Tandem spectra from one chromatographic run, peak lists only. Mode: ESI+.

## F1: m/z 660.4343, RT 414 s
strong (>30%): 184.072
medium (5-30%): 221.139 285.142 657.363 293.063 396.191 226.957 643.825 203.107 324.103 592.430 174.093 175.153 123.047

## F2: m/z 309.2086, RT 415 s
strong (>30%): 309.204
medium (5-30%): 307.225 212.996 267.032 267.068 123.115 307.259 195.176 280.187
weak (<5%): 161.067 304.936 119.088 267.146 265.195

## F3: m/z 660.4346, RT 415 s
strong (>30%): 184.074
medium (5-30%): 312.268 305.214 311.252 183.115 333.234 183.209 377.219 507.765 658.501 259.191 312.954 125.007 146.979

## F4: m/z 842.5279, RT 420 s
strong (>30%): 184.073
medium (5-30%): 315.275 646.408 313.270 399.179 535.380 269.026 839.574 217.119 601.421 197.975 840.396 471.747 683.948

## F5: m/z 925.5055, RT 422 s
strong (>30%): 922.008 923.007
medium (5-30%): 184.073 922.075 677.968 323.043 789.992 605.287 353.262 154.065 236.007 922.676 597.386 507.352

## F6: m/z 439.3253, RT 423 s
strong (>30%): 239.145 437.234 437.724 132.089 136.124 183.085 373.740 128.064 382.202 421.350 95.879 115.054 437.512 221.139

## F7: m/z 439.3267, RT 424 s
strong (>30%): 421.347 239.150 422.356 354.206 133.088 310.179 177.112 429.250 437.259 217.960 437.441 127.156 404.193 240.161

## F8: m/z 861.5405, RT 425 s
strong (>30%): 184.072 440.323 441.321
medium (5-30%): 439.319 842.512 185.077 124.998 843.517 606.384 826.511 859.497 861.532 313.278 858.502

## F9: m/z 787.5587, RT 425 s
strong (>30%): 439.316
medium (5-30%): 371.219 440.321 371.259 184.074 441.328 453.236 372.227 175.114 405.234 134.908 227.145 322.154 138.091

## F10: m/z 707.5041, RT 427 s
strong (>30%): 184.078 325.222 313.278 440.314 257.125 537.312 560.800 639.410 209.139 168.073 479.177 143.084 159.015 226.951

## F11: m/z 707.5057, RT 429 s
strong (>30%): 705.391 569.335 705.545 103.028 365.282 245.194 399.228 434.210 401.278 462.285 540.699 357.236 418.873 393.170

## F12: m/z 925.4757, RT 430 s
strong (>30%): 922.007 923.013
medium (5-30%): 184.071 790.001 677.992 529.383 923.504 925.486 137.020 199.102 313.269 443.120 301.091 319.163

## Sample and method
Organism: Cyanobacteria
Instrument: maXis
Preparation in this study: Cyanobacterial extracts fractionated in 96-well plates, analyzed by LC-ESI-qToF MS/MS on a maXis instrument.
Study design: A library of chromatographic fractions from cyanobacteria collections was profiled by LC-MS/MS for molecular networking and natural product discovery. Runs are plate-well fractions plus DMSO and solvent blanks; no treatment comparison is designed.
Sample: method: LC-ESI-qToF MS/MS, maXis
Data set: Cyanobacteria
